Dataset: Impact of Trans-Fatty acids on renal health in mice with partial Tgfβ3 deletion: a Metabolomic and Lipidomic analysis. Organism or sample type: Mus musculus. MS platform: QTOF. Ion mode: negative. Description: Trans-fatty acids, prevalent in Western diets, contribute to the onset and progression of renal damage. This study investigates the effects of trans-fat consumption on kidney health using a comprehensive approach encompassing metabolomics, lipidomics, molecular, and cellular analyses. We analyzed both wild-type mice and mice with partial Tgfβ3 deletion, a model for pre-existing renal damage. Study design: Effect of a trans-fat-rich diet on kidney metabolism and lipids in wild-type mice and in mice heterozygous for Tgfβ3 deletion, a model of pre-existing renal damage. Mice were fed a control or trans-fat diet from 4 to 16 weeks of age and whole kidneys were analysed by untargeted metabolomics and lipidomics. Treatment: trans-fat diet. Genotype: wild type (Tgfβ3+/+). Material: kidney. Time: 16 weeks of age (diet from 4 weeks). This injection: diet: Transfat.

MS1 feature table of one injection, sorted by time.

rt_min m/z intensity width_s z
22.46 474.839 1.5e3 148 -
22.46 84.939 1.0e3 25 -
22.47 136.863 1.4e3 215 -
22.47 121.029 1.3e3 348 -
22.47 178.992 1.2e3 52 -
22.47 416.849 9.5e2 10 -
22.47 460.989 9.4e2 21 -
22.49 94.995 1.4e3 95 -
22.49 219.951 1.4e3 18 -
22.49 325.903 1.1e3 18 -
22.49 774.951 1.1e3 15 -
22.51 144.992 2.9e3 94 -
22.51 378.981 1.4e3 69 -
22.51 376.951 1.1e3 10 -
22.51 608.804 1.1e3 60 -
22.52 154.992 1.6e3 94 -
22.52 303.861 1.5e3 551 -
22.52 342.850 1.4e3 70 -
22.52 412.997 1.3e3 55 -
22.52 306.861 1.1e3 218 -
22.52 1115.988 1.1e3 139 -
22.52 304.983 1.1e3 21 -
22.54 439.814 1.1e3 13 -
22.54 144.870 1.1e3 26 -
22.54 308.906 1.0e3 12 -
22.54 217.952 9.8e2 7 -
22.54 239.904 9.4e2 8 -
22.56 453.788 1.7e3 165 -
22.56 57.962 1.3e3 89 -
22.57 806.982 9.9e2 8 -
22.59 404.856 1.2e3 21 -
22.59 608.806 1.1e3 56 -
22.59 386.982 9.4e2 17 -
22.61 170.988 2.0e3 51 -
22.61 829.095 1.1e3 23 1
22.61 291.887 1.1e3 6 -
22.61 444.015 1.1e3 22 -
22.61 889.118 9.8e2 15 -
22.61 174.997 9.5e2 33 -
22.62 322.977 1.3e3 12 -
22.62 104.996 1.2e3 18 -
22.62 173.909 1.1e3 14 -
22.64 309.858 1.6e3 360 -
22.64 510.981 1.1e3 53 -
22.64 500.976 1.0e3 32 -
22.64 297.827 1.0e3 10 -
22.66 244.985 3.0e3 98 -
22.66 258.982 1.4e3 136 -
22.66 304.983 1.2e3 30 -
22.66 560.978 1.2e3 49 -
22.66 963.137 9.6e2 10 -
22.67 676.966 1.3e3 120 -
22.67 372.974 9.7e2 14 -
22.69 462.978 1.1e3 42 -
22.71 254.987 1.5e3 80 -
22.71 233.946 1.4e3 132 -
22.71 392.883 1.3e3 60 -
22.71 128.932 1.1e3 64 -
22.71 466.828 1.1e3 44 -
22.71 166.922 9.7e2 29 -
22.72 550.973 1.8e3 76 -
22.72 149.907 1.1e3 18 -
22.72 542.823 1.1e3 20 -
22.72 526.977 1.0e3 20 -
22.74 444.973 2.8e3 103 -
22.74 394.976 1.9e3 86 -
22.74 404.851 1.1e3 8 -
22.74 224.997 9.6e2 9 -
22.76 172.991 3.0e3 162 -
22.76 1347.226 1.2e3 109 1
22.76 428.976 1.0e3 16 -
22.76 321.894 1.0e3 80 -
22.77 168.990 2.7e3 80 -
22.77 93.035 2.4e3 61 -
22.77 512.972 1.3e3 93 -
22.77 232.893 1.1e3 26 -
22.79 218.985 1.5e3 307 -
22.79 562.969 1.4e3 129 -
22.79 281.952 1.2e3 7 -
22.79 365.889 1.0e3 23 -
22.79 624.961 1.0e3 53 -
22.79 61.989 9.7e2 4 -
22.79 325.905 9.5e2 4 -
22.81 305.863 2.6e3 626 -
22.81 794.622 2.2e3 11 1
22.81 600.970 2.1e3 89 -
22.81 523.778 1.5e3 508 -
22.81 344.861 1.2e3 15 -
22.81 398.883 1.1e3 27 -
22.81 97.946 1.0e3 39 -
22.81 148.950 1.0e3 14 -
22.81 200.987 1.0e3 19 -
22.81 524.978 9.9e2 23 -
22.81 660.971 9.4e2 13 -
22.82 642.961 1.8e3 59 -
22.82 180.915 1.8e3 12 -
22.82 626.970 1.4e3 100 -
22.82 191.001 1.0e3 101 -
22.84 281.986 3.1e3 120 -
22.84 612.966 1.5e3 112 -
22.84 303.881 1.4e3 17 -
22.84 344.979 1.3e3 96 -
22.84 674.958 1.2e3 40 -
22.84 1036.154 1.0e3 11 -
22.84 141.889 9.8e2 17 -
22.86 231.990 2.7e3 94 -
22.86 342.846 1.2e3 9 -
22.86 576.973 1.1e3 39 -
22.86 1346.226 9.4e2 61 -
22.87 131.996 1.4e3 84 -
22.87 556.814 9.8e2 18 -
22.89 267.935 1.4e3 76 -
22.89 219.951 1.3e3 13 -
22.89 756.954 1.1e3 22 -
22.89 337.205 1.0e3 62 -
22.91 840.953 1.0e3 13 -
22.92 188.933 2.4e3 146 -
22.94 105.014 1.4e3 64 -
22.94 201.894 1.0e3 15 -
22.96 342.850 1.1e3 9 -
22.96 608.037 9.9e2 20 -
22.96 374.986 9.4e2 6 -
22.97 390.874 9.5e2 34 -
22.97 88.934 9.5e2 55 -
22.99 416.848 1.1e3 128 -
22.99 762.952 1.0e3 71 -
23.01 650.966 2.3e3 113 -
23.01 225.897 1.2e3 18 -
23.01 158.000 1.2e3 11 -
23.01 404.855 1.1e3 12 -
23.01 1165.985 1.1e3 15 -
23.01 458.863 9.6e2 21 -
23.01 255.009 9.5e2 11 -
23.02 295.990 1.3e3 113 -
23.02 682.056 9.7e2 9 -
23.02 349.904 9.6e2 10 -
23.02 151.893 9.4e2 11 -
23.04 745.956 3.1e3 162 -
23.04 724.952 1.3e3 140 -
23.04 392.881 1.0e3 32 -
23.04 1325.198 1.0e3 68 -
23.04 144.923 9.9e2 82 -
23.06 336.860 2.8e3 11 -
23.06 700.962 1.7e3 186 -
23.06 229.917 1.1e3 39 -
23.07 295.991 1.4e3 13 -
23.07 257.919 1.1e3 22 -
23.07 478.824 9.8e2 50 -
23.07 859.691 9.5e2 14 -
23.09 305.913 9.7e2 19 -
23.11 178.977 1.4e3 36 -
23.11 236.948 1.2e3 93 -
23.11 303.882 1.1e3 23 -
23.11 221.025 1.0e3 8 -
23.12 662.962 1.4e3 180 -
23.12 744.049 1.1e3 47 -
23.12 196.921 1.1e3 19 -
23.12 94.981 1.1e3 10 -
23.12 774.950 1.1e3 35 -
23.12 144.869 9.6e2 20 -
23.12 954.104 9.6e2 90 -
23.14 250.145 9.5e2 13 -
23.16 148.951 1.1e3 4 -
23.17 494.873 1.2e3 52 -
23.17 418.848 9.5e2 54 -
23.19 804.069 1.3e3 100 -
23.19 233.945 1.1e3 21 -
23.21 460.000 1.3e3 68 -
23.21 329.029 9.8e2 11 -
23.22 550.799 1.2e3 56 -
23.22 449.971 1.1e3 63 -
23.22 184.920 1.1e3 20 -
23.22 204.891 1.0e3 43 -
23.22 151.895 9.8e2 15 -
23.24 219.951 1.9e3 14 -
23.24 952.106 1.1e3 79 -
23.26 1398.217 1.2e3 19 1
23.27 180.916 1.8e3 12 -
23.29 116.986 1.2e3 20 -
23.29 367.901 1.1e3 38 -
23.31 744.781 1.1e3 23 -
23.31 173.909 1.1e3 38 -
23.31 1049.934 1.1e3 157 -
23.31 674.955 1.0e3 36 -
23.32 330.896 1.3e3 91 -
23.32 520.909 1.1e3 24 -
23.32 682.056 9.9e2 12 -
23.32 1397.221 9.8e2 6 -
23.34 97.946 1.2e3 12 -
23.34 113.942 9.7e2 21 -
23.34 262.911 9.4e2 71 -
23.36 726.963 1.3e3 180 -
23.36 148.953 1.1e3 9 -
23.36 225.897 1.1e3 33 -
23.36 184.920 9.4e2 31 -
23.37 384.935 1.7e3 575 -
23.37 276.899 1.1e3 28 -
23.39 56.964 1.0e3 20 -
23.39 806.065 1.0e3 28 -
23.42 730.051 1.1e3 87 -
23.42 291.884 1.1e3 37 -
23.44 236.928 1.3e3 56 -
23.44 588.894 1.0e3 10 -
23.44 56.943 1.0e3 12 -
23.44 170.911 1.0e3 30 -
23.46 660.821 9.6e2 31 -
23.47 489.827 1.1e3 156 -
23.47 340.984 1.1e3 45 -
23.47 216.872 1.0e3 19 -
23.47 889.117 9.8e2 65 -
23.47 148.948 9.6e2 10 -
23.47 678.792 9.6e2 24 -
23.51 233.942 1.2e3 6 -
23.54 100.953 3.3e3 4 -
23.54 408.845 9.4e2 10 -
23.61 742.954 9.8e2 40 -
23.62 390.876 1.1e3 23 -
23.62 439.888 1.0e3 69 -
23.64 305.913 1.1e3 31 -
23.66 418.847 1.1e3 76 -
23.67 365.889 1.2e3 69 -
23.67 303.882 1.1e3 57 -
23.67 113.942 1.1e3 20 -
23.67 624.795 1.0e3 51 -
23.69 508.874 1.0e3 67 -
23.72 618.782 1.2e3 167 -
23.74 880.085 1.2e3 82 -
23.76 336.865 2.9e3 34 1
23.76 520.908 9.9e2 114 -
23.77 233.933 1.4e3 10 -
23.77 404.853 1.0e3 7 -
23.77 1028.122 9.5e2 36 -
23.79 178.951 1.5e3 59 -
23.79 181.926 1.1e3 96 -
23.79 489.827 9.7e2 25 -
23.81 336.877 1.9e3 6 -
23.81 178.977 1.3e3 53 -
23.81 303.914 9.8e2 73 -
23.82 229.916 1.0e3 47 -
23.84 147.894 9.4e2 26 -
23.86 225.916 1.1e3 21 -
23.89 267.934 1.2e3 37 -
23.91 250.145 1.1e3 18 -
23.94 878.087 1.1e3 101 -
23.94 478.823 1.0e3 12 -
23.96 217.952 1.4e3 159 -
23.96 195.948 9.4e2 15 -
23.97 56.964 1.2e3 52 -
23.97 325.905 1.0e3 45 -
23.97 494.873 9.8e2 32 -
23.97 233.941 9.5e2 6 -
23.97 806.065 9.5e2 28 -
23.99 452.921 1.2e3 132 -
23.99 452.849 1.0e3 34 -
24.02 466.828 1.1e3 20 -
24.02 392.883 1.0e3 20 -
24.02 321.897 1.0e3 6 -
24.04 219.951 1.8e3 17 -
24.04 411.880 9.9e2 48 -
24.07 110.982 1.6e3 12 -
24.07 666.836 1.2e3 81 -
24.07 143.950 1.0e3 8 -
24.09 260.916 1.4e3 223 -
24.09 147.893 1.0e3 15 -
24.11 196.920 9.7e2 79 -
24.12 205.985 1.2e3 16 -
24.12 233.945 1.2e3 13 -
24.12 233.930 1.2e3 9 -
24.12 148.948 1.1e3 28 -
24.16 225.897 1.3e3 176 -
24.17 508.874 1.2e3 211 -
24.17 144.870 9.4e2 24 -
24.17 616.782 9.4e2 24 -
24.19 68.996 1.5e3 197 -
24.21 660.820 1.1e3 252 -
24.21 194.950 1.0e3 25 -
24.21 432.182 9.4e2 16 -
24.22 478.824 1.2e3 42 -
24.24 744.779 9.5e2 94 -
24.26 795.952 2.4e3 395 -
24.26 236.928 1.3e3 40 -
24.26 94.995 9.4e2 15 -
24.27 274.863 1.4e3 404 -
24.29 222.950 2.0e3 213 -
24.31 61.989 1.1e3 73 -
24.31 97.946 1.1e3 69 -
24.32 393.172 1.4e3 442 -
24.32 134.988 1.1e3 48 -
24.34 219.951 1.7e3 24 -
24.34 116.986 1.5e3 48 -
24.34 216.871 9.9e2 36 -
24.34 84.939 9.9e2 23 -
24.36 371.901 1.2e3 68 -
24.36 466.829 1.1e3 41 -
24.36 390.875 1.1e3 43 -
24.37 362.943 1.4e3 172 -
24.37 178.951 1.3e3 69 -
24.37 392.884 1.1e3 12 -
24.37 267.934 1.1e3 35 -
24.37 243.889 1.0e3 13 -
24.39 384.862 1.1e3 155 -
24.41 141.889 1.2e3 62 -
24.41 404.853 1.1e3 27 -
24.42 439.827 1.1e3 15 -
24.42 262.911 1.0e3 44 -
24.42 367.901 9.7e2 15 -
24.44 618.781 1.4e3 501 -
24.46 880.083 9.5e2 13 -
24.47 301.932 1.1e3 7 -
24.49 276.896 1.1e3 15 -
24.49 233.946 9.9e2 14 -
24.49 213.015 9.6e2 9 -
24.49 308.906 9.3e2 7 -
24.52 344.862 1.2e3 46 -
24.52 254.987 1.0e3 43 -
24.52 236.947 1.0e3 31 -
24.54 325.905 1.1e3 35 -
24.54 432.182 9.7e2 12 -
24.56 341.109 1.5e3 751 -
24.56 562.970 9.4e2 11 -
24.57 378.919 2.3e3 616 -
24.57 305.914 1.1e3 81 -
24.59 174.908 1.5e3 322 -
24.59 232.892 1.3e3 24 -
24.59 376.928 1.1e3 65 -
24.59 178.911 9.6e2 62 -
24.61 340.203 1.1e3 59 -
24.61 738.950 9.4e2 44 -
24.62 458.862 1.1e3 120 -
24.62 556.813 1.0e3 99 -
24.62 393.894 9.8e2 51 -
24.64 539.896 1.0e3 183 -
24.64 439.818 1.0e3 20 -
24.66 257.919 1.3e3 141 -
24.66 94.981 1.2e3 7 -
24.66 337.870 1.0e3 68 -
24.66 147.893 9.9e2 44 -
24.67 250.982 1.2e3 90 -
24.67 850.952 1.2e3 185 -
24.67 243.890 1.1e3 24 -
24.69 296.990 9.5e2 32 -
24.69 392.878 9.4e2 11 -
24.69 533.020 9.3e2 16 -
24.71 178.977 1.3e3 6 -
24.71 452.849 1.0e3 146 -
24.72 328.955 1.4e3 17 -
24.72 61.989 1.4e3 110 -
24.72 598.850 1.2e3 248 -
24.72 550.799 1.1e3 93 -
24.72 137.873 1.1e3 77 -
24.72 355.028 1.0e3 14 -
24.74 233.930 1.1e3 27 -
24.74 374.954 1.0e3 8 -
24.74 256.932 1.0e3 12 -
24.74 447.974 1.0e3 14 -
24.74 195.948 9.5e2 15 -
24.76 275.905 1.7e3 324 -
24.76 236.948 9.4e2 12 -
24.79 276.900 1.2e3 7 -
24.79 340.985 1.0e3 38 -
24.81 118.897 1.1e3 44 -
24.81 291.886 1.1e3 19 -
24.82 666.061 1.1e3 38 -
24.82 178.911 1.1e3 27 -
24.82 250.145 9.9e2 64 -
24.84 731.957 1.7e3 453 -
24.84 94.995 1.3e3 106 -
24.84 164.837 1.1e3 58 -
24.84 548.800 1.1e3 50 -
24.84 728.807 9.6e2 39 -
24.86 188.947 2.5e3 43 -
24.86 303.913 1.2e3 46 -
24.86 762.955 9.5e2 88 -
24.87 489.827 1.2e3 96 -
24.87 418.846 1.1e3 13 -
24.87 294.883 1.1e3 15 -
24.89 306.911 1.7e3 577 -
24.89 342.851 1.4e3 110 -
24.89 738.766 9.6e2 55 -
24.91 147.011 1.7e3 544 -
24.91 330.895 1.4e3 218 -
24.91 239.946 1.1e3 17 -
24.91 318.891 1.0e3 15 -
24.91 974.933 1.0e3 85 -
24.92 269.131 1.3e3 57 -
24.94 367.901 1.1e3 34 -
24.94 512.973 1.0e3 13 -
24.97 750.959 1.4e3 594 -
24.97 258.982 1.1e3 37 -
24.97 478.823 1.0e3 52 -
24.99 476.830 1.4e3 387 -
24.99 162.933 1.1e3 126 -
24.99 148.949 1.1e3 18 -
24.99 175.910 1.1e3 40 -
24.99 579.807 1.1e3 154 -
24.99 362.945 9.4e2 8 -
25.01 233.930 1.2e3 10 -
25.02 276.897 1.5e3 16 -
25.04 216.871 1.0e3 14 -
25.06 342.851 1.4e3 73 -
